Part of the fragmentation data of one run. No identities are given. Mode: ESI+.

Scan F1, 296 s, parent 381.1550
Ion m/z  abundance
363.1458  100.0
381.1514  74.6
317.1395  68.4
345.1339  68.0
271.1331  59.0
299.1284  54.7
364.1442  54.2
257.1176  51.1
345.1710  50.2
229.1227  50.1

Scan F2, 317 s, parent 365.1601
Ion m/z  abundance
365.1642  100.0
347.1517  89.2
301.1455  82.3
329.1399  78.6
255.1121  55.8
319.1563  53.7
255.1393  53.1
241.1213  51.6
283.1345  50.7
333.1452  45.0

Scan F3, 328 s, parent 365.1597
Ion m/z  abundance
365.1627  100.0
347.1505  88.8
301.1441  70.4
329.1386  60.2
319.1548  50.1
255.1384  48.6
283.1337  43.8
329.1757  42.1
173.0961  41.1
241.1227  39.8

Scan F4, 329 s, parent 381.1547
Ion m/z  abundance
317.1389  100.0
363.1452  96.7
345.1707  76.3
345.1332  72.9
299.1282  69.9
299.1643  69.7
271.1333  68.5
363.1814  65.7
164.0704  64.4
317.1751  61.7

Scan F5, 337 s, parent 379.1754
Ion m/z  abundance
361.1663  100.0
379.1777  86.0
343.1547  76.2
315.1593  72.6
297.1489  57.5
255.1382  53.0
333.1704  47.6
241.1223  46.5
269.1536  45.1
173.0965  43.1

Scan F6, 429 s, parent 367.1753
Ion m/z  abundance
350.1672  100.0
332.1569  87.7
349.1647  84.4
107.0855  78.6
173.1326  77.6
303.1593  75.7
331.1910  74.1
243.1386  70.5
119.0856  69.8
350.2016  69.0

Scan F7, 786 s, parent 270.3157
Ion m/z  abundance
270.3156  100.0
190.9155  15.2
84.9598  15.0
246.9054  11.9
218.9102  8.1
247.9041  7.8
172.9045  6.1
264.9156  5.6
219.9090  5.3
191.9139  5.0

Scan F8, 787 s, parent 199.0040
Ion m/z  abundance
125.0026  100.0
106.9920  79.4
158.0030  70.7
176.0134  22.4
97.0077  21.9
129.9791  19.5
148.9773  13.1
157.9747  9.8
78.9973  9.1
175.9848  7.8

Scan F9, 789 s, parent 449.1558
Ion m/z  abundance
426.1400  100.0
403.1238  51.3
421.1348  44.1
383.0975  21.8
444.1505  18.8
248.9008  12.1
381.0833  9.9
408.1278  9.4
365.0877  5.8
385.1149  5.5

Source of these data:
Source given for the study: environmental samples
Acquired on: Q Exactive
Study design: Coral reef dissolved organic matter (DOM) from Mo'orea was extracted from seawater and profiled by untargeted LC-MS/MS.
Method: Q Exactive LC-MS/MS, PPL extract
Setting: coral reef, Mo'orea
Material: seawater DOM (PPL extract)
Dataset: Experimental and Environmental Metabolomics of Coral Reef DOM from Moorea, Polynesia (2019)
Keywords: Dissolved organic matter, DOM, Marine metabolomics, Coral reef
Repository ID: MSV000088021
